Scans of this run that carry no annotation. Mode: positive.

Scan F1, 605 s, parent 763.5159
99.080: 7 / 101.070: 100 / 102.071: 6 / 102.125: 6 / 706.146: 15 / 706.484: 29 / 706.817: 17 / 707.153: 8 / 740.171: 6 / 740.503: 10 / 759.506: 7 / 760.162: 8 / 760.832: 7 / 761.555: 7

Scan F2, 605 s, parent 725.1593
663.454: 7 / 664.453: 4 / 685.438: 100 / 686.439: 39 / 687.445: 6 / 706.152: 6 / 706.484: 9 / 706.819: 7 / 721.165: 5 / 721.493: 32 / 721.826: 14 / 722.162: 8 / 722.492: 3 / 725.160: 14

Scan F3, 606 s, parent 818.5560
157.130: 4 / 158.112: 4 / 359.730: 4 / 496.335: 4 / 606.380: 5 / 707.164: 4 / 725.469: 5 / 769.453: 4 / 770.507: 6 / 815.563: 7 / 815.874: 6 / 816.585: 9 / 816.907: 12 / 818.555: 100

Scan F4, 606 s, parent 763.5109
101.070: 100 / 157.121: 7 / 438.291: 8 / 497.336: 7 / 706.151: 42 / 706.485: 48 / 706.816: 32 / 707.160: 13 / 707.478: 11 / 740.168: 13 / 740.504: 13 / 740.838: 15 / 760.193: 7 / 763.499: 8

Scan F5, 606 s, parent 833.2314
167.075: 6 / 173.078: 100 / 177.119: 6 / 401.739: 6 / 781.093: 6 / 784.197: 8 / 818.897: 6 / 828.011: 5 / 829.084: 6 / 829.211: 7 / 830.082: 6 / 831.228: 8 / 831.571: 27 / 833.229: 100

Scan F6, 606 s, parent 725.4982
117.089: 5 / 175.131: 4 / 663.447: 4 / 685.435: 100 / 686.439: 37 / 687.445: 9 / 706.145: 10 / 706.483: 14 / 706.823: 10 / 721.491: 6 / 721.830: 13 / 722.167: 5 / 722.505: 8 / 725.492: 41

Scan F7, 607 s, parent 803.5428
278.273: 9 / 574.304: 8 / 685.438: 11 / 740.157: 11 / 754.850: 14 / 755.850: 9 / 770.206: 10 / 784.535: 9 / 799.561: 9 / 799.845: 10 / 800.201: 11 / 801.549: 10 / 801.885: 20 / 803.549: 100

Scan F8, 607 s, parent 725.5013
99.079: 7 / 215.148: 8 / 685.438: 99 / 686.443: 60 / 687.448: 12 / 706.146: 33 / 706.481: 24 / 706.819: 25 / 721.492: 11 / 721.827: 19 / 722.166: 8 / 723.158: 9 / 723.826: 7 / 725.495: 100

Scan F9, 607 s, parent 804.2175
101.096: 7 / 117.091: 6 / 239.815: 6 / 247.832: 6 / 482.826: 6 / 725.151: 7 / 754.841: 6 / 755.505: 8 / 769.514: 8 / 784.548: 9 / 801.525: 8 / 802.234: 10 / 802.573: 15 / 804.215: 100

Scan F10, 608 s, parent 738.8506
117.088: 26 / 175.130: 45 / 233.177: 38 / 313.191: 27 / 325.221: 40 / 467.805: 28 / 706.487: 37 / 716.153: 29 / 735.164: 30 / 735.490: 58 / 735.835: 100 / 736.162: 92 / 736.508: 27 / 738.849: 55

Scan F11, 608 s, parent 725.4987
117.090: 6 / 137.107: 6 / 233.177: 6 / 685.438: 44 / 686.433: 27 / 706.150: 18 / 706.482: 28 / 706.819: 17 / 721.500: 6 / 721.831: 18 / 722.159: 6 / 722.730: 6 / 723.497: 6 / 725.493: 100

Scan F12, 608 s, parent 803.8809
108.083: 5 / 197.121: 6 / 345.900: 5 / 447.296: 5 / 685.434: 6 / 755.177: 5 / 799.879: 5 / 800.075: 7 / 800.581: 5 / 800.639: 5 / 800.688: 5 / 801.548: 10 / 802.228: 10 / 803.880: 100

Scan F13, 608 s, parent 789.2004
117.088: 6 / 124.086: 6 / 359.107: 6 / 380.752: 6 / 575.895: 5 / 740.832: 7 / 769.521: 10 / 769.857: 8 / 784.856: 6 / 785.180: 7 / 785.530: 12 / 785.612: 6 / 786.837: 6 / 789.205: 100

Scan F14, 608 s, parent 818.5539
117.096: 8 / 213.110: 4 / 325.878: 4 / 496.332: 4 / 706.143: 5 / 706.482: 4 / 770.034: 4 / 770.209: 5 / 803.549: 5 / 814.556: 4 / 816.555: 5 / 816.805: 4 / 816.903: 14 / 818.558: 100

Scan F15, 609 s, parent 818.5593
154.075: 3 / 206.141: 5 / 273.169: 3 / 412.944: 4 / 461.262: 3 / 663.171: 4 / 694.806: 4 / 740.488: 4 / 740.833: 10 / 769.876: 3 / 815.475: 4 / 816.563: 8 / 816.912: 9 / 818.556: 100

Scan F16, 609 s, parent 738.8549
99.078: 58 / 117.091: 54 / 215.145: 46 / 325.222: 31 / 389.252: 41 / 445.304: 28 / 447.286: 40 / 572.698: 30 / 619.389: 29 / 638.720: 31 / 735.501: 35 / 735.837: 100 / 736.145: 37 / 736.497: 51

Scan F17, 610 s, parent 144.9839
103.956: 3 / 121.965: 100 / 122.966: 2 / 123.964: 6 / 131.960: 31 / 133.958: 1 / 144.981: 35

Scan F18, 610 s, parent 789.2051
124.083: 7 / 295.016: 4 / 359.250: 4 / 530.330: 4 / 741.165: 4 / 749.840: 4 / 755.535: 6 / 784.912: 4 / 785.196: 8 / 785.532: 7 / 786.540: 10 / 787.220: 9 / 787.572: 5 / 789.201: 100

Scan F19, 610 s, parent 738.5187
99.079: 45 / 175.131: 50 / 380.248: 45 / 387.230: 29 / 409.768: 36 / 467.308: 33 / 525.350: 29 / 621.419: 34 / 662.948: 31 / 735.503: 60 / 735.558: 31 / 735.830: 35 / 736.494: 74 / 738.514: 100

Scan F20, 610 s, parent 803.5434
87.043: 5 / 157.109: 6 / 233.171: 6 / 597.327: 4 / 728.126: 4 / 755.177: 5 / 784.509: 5 / 788.874: 5 / 799.215: 6 / 799.556: 7 / 799.624: 5 / 800.533: 5 / 800.619: 4 / 803.544: 100

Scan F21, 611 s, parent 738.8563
117.090: 52 / 186.126: 28 / 227.809: 33 / 301.195: 41 / 325.217: 37 / 398.269: 41 / 505.342: 28 / 735.501: 41 / 735.832: 40 / 736.170: 37 / 736.476: 65 / 736.740: 50 / 736.991: 40 / 738.858: 100

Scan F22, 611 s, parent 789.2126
124.085: 5 / 157.116: 4 / 253.160: 4 / 373.916: 4 / 433.277: 3 / 555.885: 4 / 674.138: 4 / 745.193: 4 / 785.201: 4 / 785.349: 4 / 786.560: 4 / 786.651: 5 / 787.544: 7 / 789.203: 100

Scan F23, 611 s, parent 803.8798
117.086: 3 / 186.132: 3 / 212.100: 4 / 252.167: 3 / 448.348: 3 / 740.506: 3 / 749.836: 4 / 778.666: 4 / 800.069: 4 / 800.537: 4 / 801.576: 5 / 801.895: 7 / 802.221: 13 / 803.882: 100

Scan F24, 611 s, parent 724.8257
99.079: 6 / 117.090: 8 / 306.228: 6 / 583.378: 6 / 685.442: 28 / 686.436: 7 / 706.153: 8 / 706.812: 10 / 720.825: 8 / 721.160: 8 / 721.493: 8 / 721.805: 8 / 722.449: 6 / 724.823: 100

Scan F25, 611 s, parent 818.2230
241.104: 5 / 302.708: 4 / 408.253: 4 / 448.312: 4 / 517.858: 4 / 606.414: 5 / 613.400: 5 / 630.924: 5 / 686.793: 4 / 740.170: 9 / 811.582: 4 / 814.195: 6 / 816.559: 16 / 818.222: 100

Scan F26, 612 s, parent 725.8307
117.090: 3 / 215.144: 3 / 273.186: 3 / 387.234: 2 / 685.436: 13 / 686.443: 3 / 706.143: 3 / 706.479: 4 / 706.819: 4 / 723.173: 3 / 723.502: 6 / 723.844: 4 / 724.179: 6 / 725.831: 100

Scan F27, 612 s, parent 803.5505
209.105: 4 / 505.335: 5 / 540.341: 4 / 554.860: 5 / 641.445: 4 / 740.509: 5 / 755.172: 7 / 759.000: 5 / 799.534: 4 / 799.608: 5 / 800.635: 5 / 801.511: 6 / 801.901: 9 / 803.545: 100

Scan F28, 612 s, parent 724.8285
99.080: 14 / 267.182: 10 / 273.189: 10 / 505.335: 10 / 554.361: 11 / 679.460: 13 / 685.435: 52 / 686.439: 22 / 706.145: 10 / 706.479: 17 / 721.142: 15 / 721.497: 28 / 721.830: 10 / 724.824: 100

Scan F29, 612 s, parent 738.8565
81.031: 58 / 175.131: 64 / 233.165: 62 / 255.152: 60 / 286.859: 45 / 351.233: 46 / 389.249: 70 / 525.363: 50 / 669.955: 46 / 677.449: 54 / 735.491: 100 / 735.869: 53 / 736.478: 77 / 736.741: 68

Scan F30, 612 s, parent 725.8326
101.097: 2 / 175.132: 2 / 247.832: 3 / 305.871: 2 / 325.216: 2 / 389.246: 2 / 685.431: 9 / 686.435: 3 / 706.473: 3 / 706.810: 3 / 723.166: 2 / 723.853: 4 / 724.171: 3 / 725.829: 100

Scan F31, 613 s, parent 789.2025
127.082: 3 / 217.099: 3 / 606.536: 3 / 725.823: 3 / 740.175: 5 / 740.501: 4 / 769.865: 4 / 785.039: 3 / 785.216: 3 / 785.562: 4 / 787.011: 3 / 787.226: 7 / 787.544: 7 / 789.205: 100

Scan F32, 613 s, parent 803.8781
316.189: 3 / 376.259: 2 / 430.780: 2 / 433.279: 2 / 435.276: 3 / 497.320: 3 / 680.514: 2 / 725.488: 2 / 755.173: 2 / 801.049: 3 / 801.885: 7 / 802.226: 6 / 802.353: 3 / 803.877: 100

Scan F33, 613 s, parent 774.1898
351.222: 8 / 458.325: 6 / 706.494: 6 / 725.825: 8 / 740.162: 7 / 754.856: 12 / 755.180: 17 / 755.514: 16 / 769.864: 9 / 770.186: 13 / 770.529: 20 / 770.849: 9 / 772.531: 6 / 774.192: 100

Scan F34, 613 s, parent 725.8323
81.030: 1 / 117.090: 2 / 175.132: 1 / 273.189: 1 / 331.220: 1 / 371.244: 1 / 685.439: 8 / 686.436: 2 / 723.166: 2 / 723.510: 3 / 723.838: 2 / 724.176: 2 / 724.241: 1 / 725.829: 100

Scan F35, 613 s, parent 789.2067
124.086: 4 / 197.115: 4 / 375.230: 4 / 460.298: 4 / 725.509: 5 / 725.839: 5 / 726.492: 5 / 740.167: 7 / 740.500: 6 / 755.500: 4 / 785.524: 5 / 787.222: 6 / 787.549: 12 / 789.205: 100

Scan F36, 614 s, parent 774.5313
157.116: 4 / 251.205: 3 / 313.187: 4 / 389.285: 3 / 563.378: 3 / 724.829: 4 / 740.174: 3 / 755.198: 5 / 770.209: 5 / 770.533: 4 / 771.064: 4 / 771.839: 4 / 772.885: 13 / 774.528: 100

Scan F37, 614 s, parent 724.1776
99.077: 38 / 101.102: 34 / 117.092: 47 / 233.174: 44 / 235.156: 33 / 244.171: 34 / 438.287: 74 / 563.379: 35 / 685.432: 100 / 686.438: 50 / 720.816: 65 / 721.157: 44 / 721.489: 64 / 722.485: 37

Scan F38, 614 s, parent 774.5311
175.132: 6 / 598.397: 5 / 725.294: 5 / 725.493: 6 / 726.503: 5 / 749.828: 6 / 754.852: 6 / 755.187: 7 / 768.861: 5 / 770.520: 7 / 771.198: 7 / 772.512: 6 / 772.873: 9 / 774.527: 100

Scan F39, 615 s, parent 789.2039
81.031: 2 / 117.091: 3 / 233.172: 2 / 293.197: 2 / 325.897: 2 / 434.263: 2 / 725.542: 3 / 740.181: 3 / 773.513: 2 / 786.111: 4 / 787.208: 5 / 787.400: 3 / 787.547: 7 / 789.205: 100

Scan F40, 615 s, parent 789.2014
117.089: 3 / 137.106: 2 / 233.172: 2 / 393.250: 2 / 433.293: 2 / 504.322: 2 / 511.331: 2 / 518.331: 3 / 740.501: 2 / 740.840: 3 / 785.064: 2 / 787.227: 8 / 787.550: 7 / 789.203: 100

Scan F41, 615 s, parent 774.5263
99.081: 6 / 117.091: 4 / 175.133: 4 / 389.251: 4 / 525.345: 5 / 547.356: 4 / 726.162: 4 / 754.832: 4 / 770.527: 5 / 771.038: 5 / 772.101: 4 / 772.545: 6 / 772.868: 8 / 774.531: 100

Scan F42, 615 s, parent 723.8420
157.122: 100 / 305.874: 63 / 344.899: 60 / 389.253: 79 / 438.290: 65 / 467.307: 64 / 505.337: 56 / 621.411: 69 / 679.453: 90 / 685.438: 78 / 720.828: 85 / 721.161: 95 / 721.495: 72 / 723.843: 65

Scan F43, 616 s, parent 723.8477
117.090: 36 / 175.132: 34 / 273.188: 40 / 305.868: 45 / 325.219: 48 / 389.256: 33 / 409.262: 33 / 496.328: 42 / 554.370: 49 / 685.437: 100 / 720.830: 59 / 721.153: 64 / 721.480: 40 / 723.843: 51

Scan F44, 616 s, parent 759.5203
101.072: 16 / 525.355: 13 / 532.838: 13 / 679.462: 17 / 725.854: 15 / 740.163: 30 / 740.510: 48 / 740.835: 39 / 755.514: 43 / 755.850: 42 / 756.044: 29 / 756.176: 29 / 757.549: 13 / 759.515: 100

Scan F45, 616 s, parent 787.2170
343.891: 19 / 410.972: 26 / 459.294: 19 / 475.318: 23 / 730.467: 21 / 740.188: 22 / 741.169: 20 / 783.531: 66 / 783.861: 100 / 784.009: 22 / 784.194: 59 / 784.542: 85 / 785.551: 26 / 787.226: 38

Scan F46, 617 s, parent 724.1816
87.043: 27 / 244.166: 39 / 273.183: 32 / 306.204: 32 / 380.244: 33 / 496.325: 39 / 677.462: 27 / 679.459: 29 / 685.430: 42 / 686.430: 32 / 718.487: 41 / 720.823: 37 / 721.479: 46 / 724.182: 100

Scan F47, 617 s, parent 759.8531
87.041: 7 / 553.260: 7 / 555.335: 8 / 605.404: 8 / 725.827: 9 / 740.164: 14 / 740.509: 28 / 740.830: 7 / 741.185: 10 / 755.842: 7 / 756.047: 8 / 756.526: 9 / 756.845: 7 / 759.853: 100

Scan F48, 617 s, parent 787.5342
124.083: 36 / 292.210: 30 / 306.206: 36 / 380.746: 40 / 438.294: 40 / 725.844: 30 / 783.532: 74 / 783.851: 91 / 784.189: 66 / 784.528: 100 / 784.868: 42 / 785.181: 34 / 785.573: 36 / 787.544: 60

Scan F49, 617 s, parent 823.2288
775.273: 11 / 803.543: 12 / 803.582: 15 / 803.881: 27 / 818.885: 12 / 819.225: 56 / 819.555: 16 / 819.888: 11 / 820.077: 18 / 820.550: 14 / 820.881: 12 / 821.195: 10 / 821.574: 25 / 823.234: 100

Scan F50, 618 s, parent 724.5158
117.089: 44 / 215.143: 38 / 273.182: 41 / 325.220: 47 / 467.812: 39 / 496.328: 39 / 612.414: 44 / 621.422: 51 / 685.445: 67 / 718.506: 51 / 720.812: 40 / 721.489: 45 / 722.231: 38 / 724.507: 100

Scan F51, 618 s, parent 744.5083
206.147: 4 / 621.416: 4 / 716.863: 4 / 725.499: 21 / 725.825: 20 / 726.159: 8 / 740.506: 61 / 740.841: 100 / 741.177: 82 / 741.403: 4 / 741.508: 27 / 741.836: 10 / 742.181: 10 / 744.499: 18

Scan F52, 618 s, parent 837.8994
186.118: 12 / 315.873: 9 / 395.719: 9 / 525.328: 8 / 726.176: 11 / 726.751: 9 / 793.554: 9 / 833.219: 13 / 833.565: 12 / 833.913: 17 / 835.090: 11 / 835.595: 21 / 836.249: 15 / 837.901: 100

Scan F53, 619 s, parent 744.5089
725.501: 14 / 725.831: 23 / 726.160: 10 / 726.497: 5 / 740.160: 7 / 740.508: 57 / 740.838: 100 / 740.908: 4 / 741.041: 5 / 741.172: 68 / 741.264: 4 / 741.506: 32 / 741.838: 14 / 744.515: 23

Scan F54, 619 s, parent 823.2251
215.148: 11 / 725.499: 11 / 764.424: 11 / 779.534: 13 / 804.572: 10 / 818.883: 21 / 819.226: 20 / 819.557: 16 / 819.885: 12 / 820.890: 10 / 821.240: 14 / 821.561: 12 / 821.599: 13 / 823.229: 100

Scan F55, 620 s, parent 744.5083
725.501: 25 / 725.826: 31 / 726.169: 19 / 726.498: 17 / 740.167: 13 / 740.507: 79 / 740.841: 100 / 740.907: 10 / 741.174: 90 / 741.241: 10 / 741.507: 45 / 741.751: 9 / 741.841: 14 / 744.503: 43

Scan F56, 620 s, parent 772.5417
81.031: 32 / 87.081: 37 / 230.153: 31 / 419.262: 30 / 438.271: 29 / 709.469: 31 / 725.494: 47 / 725.829: 54 / 726.153: 46 / 768.845: 82 / 769.185: 100 / 769.520: 86 / 769.850: 50 / 770.184: 38

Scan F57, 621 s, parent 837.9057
220.102: 9 / 261.153: 9 / 430.270: 8 / 725.834: 11 / 726.826: 10 / 740.495: 8 / 789.849: 8 / 789.901: 11 / 833.560: 11 / 834.568: 9 / 835.077: 14 / 835.567: 19 / 836.247: 26 / 837.900: 100

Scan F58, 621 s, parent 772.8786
438.295: 28 / 482.323: 15 / 693.178: 15 / 725.836: 33 / 726.525: 16 / 744.953: 18 / 768.850: 29 / 769.174: 21 / 769.354: 18 / 769.516: 100 / 769.856: 61 / 769.951: 16 / 771.197: 16 / 772.882: 25

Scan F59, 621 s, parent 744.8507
244.162: 11 / 725.488: 34 / 725.826: 34 / 726.160: 31 / 726.486: 11 / 740.514: 12 / 740.842: 47 / 741.170: 62 / 741.498: 21 / 741.596: 17 / 742.180: 11 / 742.510: 12 / 743.199: 11 / 744.841: 100

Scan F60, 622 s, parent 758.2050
99.082: 58 / 117.090: 60 / 215.143: 49 / 496.342: 47 / 576.377: 41 / 665.449: 42 / 679.482: 45 / 715.238: 55 / 725.846: 86 / 754.842: 67 / 755.185: 73 / 755.522: 100 / 756.015: 58 / 756.170: 58

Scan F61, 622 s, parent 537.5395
123.043: 3 / 209.078: 4 / 265.096: 4 / 281.298: 15 / 282.279: 100 / 283.201: 5 / 283.281: 20 / 295.135: 4 / 299.301: 15 / 477.241: 3 / 534.987: 6 / 535.211: 4 / 535.294: 4 / 537.538: 60

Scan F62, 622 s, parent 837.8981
115.076: 15 / 343.715: 9 / 420.234: 7 / 705.804: 8 / 721.483: 8 / 788.861: 9 / 789.202: 10 / 795.293: 8 / 833.399: 7 / 833.572: 8 / 834.555: 9 / 835.092: 11 / 836.256: 9 / 837.905: 100

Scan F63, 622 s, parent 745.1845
117.090: 18 / 233.175: 15 / 255.154: 15 / 496.324: 15 / 725.495: 57 / 725.828: 78 / 726.172: 83 / 726.511: 37 / 741.178: 31 / 741.532: 22 / 741.842: 30 / 741.999: 16 / 743.497: 19 / 745.174: 100

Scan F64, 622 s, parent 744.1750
215.146: 8 / 437.275: 7 / 582.420: 8 / 703.701: 7 / 725.493: 20 / 725.831: 27 / 726.166: 13 / 726.493: 8 / 740.169: 27 / 740.507: 100 / 740.837: 81 / 741.171: 36 / 741.505: 28 / 744.170: 92

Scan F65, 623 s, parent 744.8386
272.174: 9 / 453.080: 8 / 563.383: 9 / 725.493: 16 / 725.826: 24 / 726.166: 25 / 726.503: 19 / 740.407: 10 / 740.843: 19 / 741.184: 37 / 741.508: 20 / 742.509: 11 / 742.844: 11 / 744.843: 100

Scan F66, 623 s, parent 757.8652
81.032: 61 / 197.112: 51 / 302.193: 53 / 389.252: 51 / 583.086: 51 / 735.509: 56 / 737.511: 66 / 748.916: 51 / 752.873: 53 / 754.181: 67 / 754.855: 49 / 755.189: 100 / 755.462: 66 / 755.529: 62

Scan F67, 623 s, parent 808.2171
174.144: 12 / 554.397: 13 / 693.971: 12 / 723.192: 12 / 759.854: 12 / 767.049: 14 / 803.870: 16 / 804.215: 52 / 804.548: 23 / 804.889: 19 / 805.564: 14 / 806.070: 15 / 806.564: 22 / 808.213: 100

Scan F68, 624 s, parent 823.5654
292.184: 8 / 683.933: 7 / 706.806: 7 / 725.831: 8 / 760.526: 7 / 774.204: 8 / 774.534: 12 / 784.405: 7 / 818.975: 8 / 820.084: 10 / 820.584: 7 / 821.240: 20 / 821.918: 7 / 823.562: 100

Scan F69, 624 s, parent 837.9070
417.287: 6 / 685.457: 6 / 774.225: 6 / 832.507: 6 / 834.089: 6 / 834.584: 6 / 834.816: 6 / 834.966: 6 / 835.388: 7 / 835.589: 8 / 835.920: 7 / 836.112: 8 / 836.266: 7 / 837.902: 100

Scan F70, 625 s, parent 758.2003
233.175: 39 / 325.219: 49 / 340.233: 49 / 359.243: 35 / 729.490: 37 / 740.838: 36 / 750.337: 40 / 754.840: 85 / 755.190: 100 / 755.516: 58 / 756.044: 45 / 756.178: 41 / 756.537: 78 / 758.205: 79

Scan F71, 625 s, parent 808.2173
302.736: 9 / 589.906: 11 / 741.155: 9 / 774.531: 9 / 789.879: 11 / 803.879: 12 / 804.053: 10 / 804.212: 9 / 804.551: 25 / 804.875: 13 / 805.488: 10 / 805.551: 29 / 806.568: 27 / 808.217: 100

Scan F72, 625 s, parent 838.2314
209.075: 8 / 525.852: 11 / 725.836: 12 / 735.828: 10 / 784.528: 10 / 789.544: 9 / 818.554: 13 / 834.583: 18 / 835.079: 16 / 835.581: 17 / 836.102: 16 / 836.261: 31 / 836.570: 34 / 838.237: 100

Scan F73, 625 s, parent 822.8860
369.759: 8 / 405.253: 8 / 495.831: 7 / 562.865: 7 / 691.462: 7 / 737.079: 10 / 760.527: 8 / 794.883: 7 / 802.875: 9 / 809.239: 7 / 818.879: 7 / 819.094: 8 / 821.072: 8 / 822.895: 100

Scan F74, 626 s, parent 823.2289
534.349: 5 / 656.950: 5 / 726.549: 7 / 740.173: 7 / 760.865: 5 / 774.520: 10 / 774.861: 15 / 819.596: 13 / 819.877: 5 / 820.610: 7 / 821.217: 7 / 821.266: 6 / 821.581: 7 / 823.227: 100

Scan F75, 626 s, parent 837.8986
369.906: 8 / 374.731: 7 / 480.664: 8 / 520.348: 7 / 613.907: 7 / 663.984: 7 / 726.151: 7 / 784.503: 7 / 790.539: 7 / 818.899: 10 / 834.562: 9 / 835.580: 7 / 835.912: 18 / 837.899: 100

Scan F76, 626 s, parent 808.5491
99.084: 9 / 282.177: 5 / 375.918: 4 / 736.416: 4 / 759.525: 4 / 759.847: 12 / 788.873: 7 / 804.884: 6 / 805.216: 4 / 805.520: 6 / 806.205: 9 / 806.582: 20 / 806.879: 6 / 808.550: 100

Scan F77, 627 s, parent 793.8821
306.125: 18 / 624.067: 17 / 725.498: 17 / 752.090: 21 / 769.529: 18 / 774.522: 67 / 774.859: 34 / 789.537: 29 / 789.868: 56 / 790.214: 45 / 791.870: 19 / 792.006: 16 / 792.222: 45 / 793.881: 100

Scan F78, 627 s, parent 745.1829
99.077: 4 / 247.827: 5 / 447.298: 4 / 467.311: 4 / 467.814: 4 / 505.351: 4 / 725.497: 4 / 725.831: 5 / 741.521: 8 / 743.060: 3 / 743.183: 4 / 743.231: 4 / 743.534: 4 / 745.176: 100

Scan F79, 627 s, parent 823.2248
238.825: 5 / 408.302: 5 / 448.806: 4 / 737.501: 5 / 774.203: 8 / 774.546: 6 / 774.866: 5 / 808.548: 7 / 818.882: 5 / 819.028: 7 / 819.538: 6 / 821.240: 10 / 821.578: 16 / 823.228: 100

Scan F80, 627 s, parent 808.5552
99.079: 12 / 227.127: 6 / 389.251: 6 / 467.299: 6 / 554.370: 6 / 675.469: 6 / 760.186: 6 / 760.548: 6 / 768.604: 7 / 788.889: 7 / 805.203: 6 / 806.065: 8 / 806.565: 11 / 808.552: 100

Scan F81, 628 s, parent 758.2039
157.120: 46 / 175.137: 47 / 247.828: 43 / 279.209: 48 / 380.243: 39 / 467.309: 47 / 489.334: 40 / 605.896: 48 / 735.289: 41 / 754.529: 60 / 754.846: 44 / 755.179: 100 / 755.546: 80 / 758.202: 62

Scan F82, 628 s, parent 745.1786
157.118: 5 / 267.176: 3 / 273.184: 3 / 325.218: 3 / 383.258: 3 / 467.305: 3 / 621.425: 3 / 725.508: 5 / 737.500: 5 / 737.838: 4 / 742.506: 4 / 743.480: 3 / 743.527: 5 / 745.179: 100

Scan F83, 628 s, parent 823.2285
117.088: 6 / 311.205: 5 / 339.031: 5 / 400.294: 5 / 622.921: 5 / 768.838: 5 / 774.205: 8 / 774.532: 14 / 803.896: 5 / 808.548: 6 / 808.893: 6 / 821.243: 11 / 821.576: 7 / 823.227: 100

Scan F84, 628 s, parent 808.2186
356.264: 6 / 447.292: 6 / 562.391: 5 / 569.269: 5 / 583.398: 5 / 725.828: 7 / 750.129: 5 / 753.838: 6 / 759.527: 9 / 760.524: 9 / 779.899: 6 / 803.856: 6 / 806.579: 12 / 808.215: 100

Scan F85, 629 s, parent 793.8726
101.100: 10 / 412.788: 10 / 496.330: 14 / 692.772: 9 / 744.837: 12 / 759.866: 11 / 774.198: 11 / 774.529: 13 / 776.915: 11 / 789.535: 11 / 790.213: 16 / 791.883: 10 / 792.224: 13 / 793.876: 100

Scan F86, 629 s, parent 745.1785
99.079: 3 / 157.099: 2 / 233.174: 3 / 267.177: 3 / 305.197: 2 / 325.215: 2 / 438.285: 2 / 505.342: 2 / 725.498: 3 / 725.839: 2 / 726.177: 3 / 743.193: 2 / 743.525: 6 / 745.180: 100

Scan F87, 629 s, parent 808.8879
183.128: 5 / 239.153: 5 / 759.861: 14 / 762.236: 5 / 770.823: 4 / 776.406: 4 / 781.090: 5 / 802.563: 5 / 805.200: 4 / 805.576: 8 / 806.570: 7 / 807.084: 11 / 807.224: 15 / 808.885: 100

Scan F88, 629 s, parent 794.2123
291.184: 9 / 445.760: 8 / 745.172: 10 / 774.190: 14 / 774.547: 21 / 774.869: 8 / 775.535: 9 / 790.579: 9 / 791.206: 9 / 791.500: 11 / 791.538: 9 / 791.880: 13 / 792.217: 11 / 794.216: 100

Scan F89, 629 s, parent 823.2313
117.093: 6 / 217.090: 4 / 264.179: 4 / 314.189: 4 / 325.884: 5 / 613.909: 4 / 723.075: 4 / 725.515: 4 / 759.507: 5 / 771.220: 4 / 805.468: 4 / 820.650: 5 / 821.567: 10 / 823.224: 100

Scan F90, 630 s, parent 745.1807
87.048: 2 / 99.080: 2 / 175.134: 2 / 206.141: 1 / 215.160: 2 / 247.831: 2 / 313.199: 1 / 325.225: 1 / 438.289: 1 / 438.794: 2 / 563.374: 2 / 737.506: 2 / 743.513: 6 / 745.179: 100

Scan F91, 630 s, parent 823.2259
186.118: 5 / 233.169: 3 / 256.173: 3 / 343.895: 3 / 597.328: 3 / 748.943: 3 / 759.501: 3 / 762.509: 3 / 819.224: 3 / 820.914: 6 / 821.250: 7 / 821.572: 14 / 821.676: 3 / 823.227: 100

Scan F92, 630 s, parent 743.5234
101.095: 29 / 244.160: 34 / 331.211: 29 / 364.931: 31 / 447.296: 45 / 525.864: 42 / 725.490: 36 / 739.540: 29 / 740.162: 74 / 740.250: 52 / 740.517: 100 / 740.758: 30 / 740.841: 87 / 741.728: 37

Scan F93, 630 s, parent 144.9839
103.954: 2 / 121.965: 100 / 122.965: 1 / 123.963: 3 / 131.960: 37 / 144.981: 26
